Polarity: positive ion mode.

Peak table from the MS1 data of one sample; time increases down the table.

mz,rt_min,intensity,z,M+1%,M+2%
188.982,14.35,6.0e0,-,-,-
141.958,14.36,1.9e1,-,-,-
145.952,14.36,1.9e1,-,-,-
543.204,14.37,2.5e1,-,-,-
687.137,14.37,1.8e1,-,-,-
521.224,14.37,5.8e0,-,-,-
443.342,14.38,3.1e1,-,-,-
537.193,14.38,2.3e1,-,-,-
113.515,14.38,5.2e0,-,-,-
639.135,14.39,2.3e1,-,-,-
158.963,14.39,1.5e1,-,-,-
632.607,14.39,8.1e0,-,-,-
101.966,14.39,6.2e0,-,-,-
256.918,14.40,1.3e1,-,-,-
547.163,14.40,7.2e0,-,-,-
314.282,14.41,4.2e1,-,-,-
507.278,14.41,2.8e1,-,-,-
467.282,14.42,4.5e1,-,-,-
540.202,14.42,3.6e1,-,-,-
101.010,14.42,1.2e1,-,-,-
542.186,14.43,2.3e1,-,-,-
102.126,14.43,1.1e1,-,-,-
117.959,14.43,1.0e1,-,-,-
966.551,14.43,9.1e0,-,-,-
111.119,14.43,6.1e0,-,-,-
506.257,14.44,2.4e1,-,-,-
115.969,14.44,2.2e1,-,-,-
487.347,14.44,1.3e1,-,-,-
1024.491,14.44,6.1e0,-,-,-
545.194,14.44,6.1e0,-,-,-
367.193,14.45,3.1e1,-,-,-
511.237,14.45,1.5e1,-,-,-
1023.449,14.45,1.1e1,-,-,-
526.435,14.45,9.1e0,-,-,-
496.480,14.46,6.3e0,-,-,-
180.971,14.46,5.1e0,-,-,-
182.965,14.47,4.3e1,-,-,-
186.983,14.47,3.4e1,-,-,-
291.620,14.47,1.7e1,-,-,-
156.995,14.47,1.3e1,-,-,-
540.697,14.47,9.1e0,-,-,-
241.884,14.48,2.6e1,-,-,-
352.324,14.48,1.9e1,-,-,-
286.906,14.48,1.3e1,-,-,-
101.505,14.48,1.2e1,-,-,-
483.270,14.49,3.6e1,-,-,-
245.886,14.49,2.0e1,-,-,-
144.984,14.49,1.5e1,-,-,-
590.566,14.49,8.1e0,-,-,-
485.298,14.49,2.5e1,-,-,-
138.977,14.49,1.7e1,-,-,-
117.961,14.49,9.1e0,-,-,-
639.122,14.50,2.1e1,-,-,-
578.191,14.50,2.1e1,-,-,-
313.903,14.50,1.0e1,-,-,-
390.297,14.50,6.1e0,-,-,-
576.542,14.51,8.1e0,-,-,-
550.546,14.51,8.1e0,-,-,-
438.398,14.51,6.1e0,-,-,-
290.609,14.52,2.9e1,-,-,-
967.545,14.52,1.5e1,-,-,-
468.275,14.52,1.0e1,-,-,-
633.457,14.52,6.4e0,-,-,-
481.490,14.52,6.1e0,-,-,-
243.890,14.53,4.6e1,-,-,-
270.606,14.53,2.3e1,-,-,-
543.192,14.54,2.8e1,-,-,-
965.551,14.54,1.8e1,-,-,-
304.970,14.54,1.5e1,-,-,-
113.966,14.55,1.0e1,-,-,-
114.014,14.55,9.1e0,-,-,-
537.184,14.56,2.1e1,-,-,-
244.889,14.56,7.1e0,-,-,-
506.495,14.57,1.0e1,-,-,-
467.279,14.58,3.9e1,-,-,-
165.991,14.58,1.5e1,-,-,-
128.953,14.58,5.1e0,-,-,-
540.716,14.59,7.1e0,-,-,-
578.200,14.60,2.1e1,-,-,-
286.909,14.60,1.7e1,-,-,-
484.281,14.60,1.0e1,-,-,-
494.482,14.60,1.0e1,-,-,-
312.267,14.60,2.3e1,-,-,-
142.990,14.60,2.1e1,-,-,-
443.340,14.60,1.1e1,-,-,-
507.266,14.63,3.6e1,-,-,-
314.281,14.63,2.9e1,-,-,-
117.963,14.63,1.0e1,-,-,-
141.985,14.64,4.2e1,-,-,-
780.268,14.64,3.4e1,-,-,-
355.284,14.64,1.6e1,-,-,-
560.516,14.64,6.9e0,-,-,-
737.383,14.65,4.5e1,-,-,-
388.141,14.65,3.6e1,-,-,-
636.300,14.65,3.6e1,-,-,-
668.358,14.65,2.4e1,-,-,-
387.147,14.65,1.3e1,-,-,-
536.531,14.65,1.1e1,-,-,-
313.913,14.65,9.1e0,-,-,-
101.013,14.65,8.7e0,-,-,-
682.376,14.65,3.5e1,-,-,-
417.241,14.65,7.1e0,-,-,-
367.629,14.66,3.5e1,2,45,-
782.260,14.66,2.2e1,-,-,-
641.128,14.66,1.7e1,-,-,-
739.405,14.66,1.3e1,-,-,-
608.604,14.66,9.1e0,-,-,-
725.364,14.68,9.1e0,-,-,-
507.274,14.69,3.0e1,-,-,-
1021.467,14.69,1.1e1,-,-,-
544.211,14.70,6.4e0,-,-,-
271.602,14.71,9.8e0,-,-,-
524.513,14.71,1.3e1,-,-,-
313.911,14.71,9.1e0,-,-,-
290.616,14.72,2.8e1,-,-,-
540.444,14.72,1.4e1,-,-,-
507.264,14.73,3.5e1,-,-,-
540.199,14.73,3.4e1,-,-,-
182.196,14.73,9.1e0,-,-,-
498.520,14.73,8.1e0,-,-,-
578.190,14.74,2.1e1,1,38,-
270.603,14.74,2.1e1,-,-,-
537.196,14.74,1.7e1,-,-,-
543.208,14.74,1.5e1,-,-,-
154.974,14.74,9.9e0,-,-,-
589.428,14.74,7.1e0,-,-,-
182.967,14.75,4.4e1,-,-,-
312.273,14.75,1.7e1,-,-,-
113.966,14.75,1.1e1,-,-,-
165.994,14.76,1.8e1,-,-,-
102.128,14.76,1.1e1,-,-,-
506.261,14.76,2.2e1,-,-,-
117.961,14.76,1.2e1,-,-,-
688.132,14.76,9.1e0,-,-,-
523.482,14.76,7.1e0,-,-,-
577.541,14.76,6.1e0,-,-,-
239.249,14.76,5.1e0,-,-,-
542.185,14.78,1.9e1,-,-,-
565.532,14.78,9.4e0,-,-,-
290.612,14.79,2.3e1,-,-,-
144.990,14.79,1.9e1,-,-,-
313.907,14.79,1.3e1,-,-,-
102.130,14.79,1.3e1,-,-,-
576.546,14.79,1.2e1,-,-,-
636.637,14.79,7.1e0,-,-,-
291.621,14.80,1.8e1,-,-,-
483.283,14.81,2.3e1,-,-,-
145.959,14.82,3.3e1,-,-,-
507.279,14.82,2.9e1,-,-,-
149.027,14.82,9.3e0,-,-,-
302.983,14.82,3.5e1,-,-,-
518.474,14.82,9.1e0,-,-,-
561.494,14.82,6.1e0,-,-,-
223.991,14.83,4.2e1,-,-,-
536.522,14.83,1.5e1,-,-,-
114.015,14.83,1.3e1,-,-,-
630.604,14.83,6.5e0,-,-,-
112.519,14.84,3.4e1,-,-,-
453.790,14.84,1.4e1,-,-,-
479.434,14.84,9.0e0,-,-,-
927.246,14.84,8.1e0,-,-,-
224.999,14.86,1.2e1,-,-,-
546.499,14.86,1.1e1,-,-,-
552.549,14.87,1.6e1,-,-,-
580.586,14.87,1.6e1,-,-,-
507.457,14.87,7.1e0,-,-,-
501.378,14.87,1.5e1,-,-,-
648.633,14.87,1.0e1,-,-,-
466.273,14.88,3.5e1,-,-,-
187.991,14.88,7.1e0,-,-,-
161.981,14.88,5.1e0,-,-,-
522.506,14.89,1.7e1,-,-,-
564.541,14.89,1.5e1,-,-,-
662.666,14.89,8.1e0,-,-,-
145.957,14.90,3.2e1,-,-,-
142.995,14.90,3.1e1,-,-,-
485.285,14.90,1.9e1,-,-,-
560.520,14.90,1.2e1,-,-,-
160.983,14.90,1.0e1,-,-,-
114.018,14.91,1.4e1,-,-,-
562.526,14.91,1.3e1,-,-,-
142.990,14.92,2.5e1,-,-,-
338.343,14.92,1.6e1,-,-,-
113.517,14.92,1.4e1,-,-,-
482.476,14.92,1.3e1,-,-,-
538.194,14.92,1.2e1,-,-,-
507.481,14.92,7.9e0,-,-,-
594.602,14.93,1.6e1,-,-,-
537.207,14.93,1.4e1,-,-,-
584.623,14.93,7.1e0,-,-,-
606.600,14.93,1.6e1,-,-,-
290.608,14.93,1.5e1,-,-,-
102.128,14.93,1.2e1,-,-,-
484.499,14.93,8.1e0,-,-,-
509.493,14.93,7.1e0,-,-,-
245.887,14.94,4.4e1,-,-,-
660.630,14.95,1.5e1,-,-,-
574.540,14.95,1.5e1,-,-,-
399.395,14.95,1.4e1,-,-,-
183.964,14.95,1.1e1,-,-,-
